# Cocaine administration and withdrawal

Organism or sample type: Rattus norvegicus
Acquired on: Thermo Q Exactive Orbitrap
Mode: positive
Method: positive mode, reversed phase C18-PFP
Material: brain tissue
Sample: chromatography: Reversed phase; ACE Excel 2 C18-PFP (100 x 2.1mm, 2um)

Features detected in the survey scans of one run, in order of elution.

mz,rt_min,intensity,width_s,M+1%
520.4,4.63,7.1e4,4,38
317.3,4.63,6.8e4,2,-
645.6,4.63,5.3e4,2,41
639.8,4.63,5.1e4,2,-
316.2,4.63,4.9e4,3,-
241.1,4.63,4.7e4,3,-
318.2,4.63,3.4e4,3,-
523.7,4.64,1.2e5,2,-
208.0,4.64,1.1e5,3,-
524.8,4.64,7.2e4,2,-
191.1,4.64,6.1e4,3,-
516.8,4.64,4.2e4,2,-
514.6,4.64,4.2e4,3,-
95.5,4.64,4.1e4,3,-
651.4,4.64,3.9e4,2,-
510.0,4.64,3.5e4,2,-
519.9,4.64,3.0e4,3,-
177.1,4.65,1.0e5,3,-
661.0,4.65,9.3e4,2,-
222.4,4.65,6.6e4,3,-
518.8,4.65,5.1e4,2,-
663.5,4.65,4.8e4,2,-
652.4,4.65,3.9e4,3,41
522.3,4.65,2.9e4,3,-
662.4,4.65,2.7e4,3,-
672.2,4.65,1.2e5,2,-
668.0,4.65,5.0e4,3,47
659.3,4.65,4.4e4,3,-
394.4,4.65,3.3e4,3,-
529.7,4.65,3.2e4,3,-
535.5,4.65,3.0e4,5,-
538.8,4.65,2.8e4,3,-
683.2,4.66,8.4e4,2,46
546.7,4.66,7.2e4,3,36
536.5,4.66,5.2e4,3,-
543.4,4.66,4.9e4,2,-
527.5,4.66,4.2e4,2,-
674.5,4.66,3.8e4,2,-
679.2,4.66,3.2e4,3,-
544.0,4.66,2.7e4,4,-
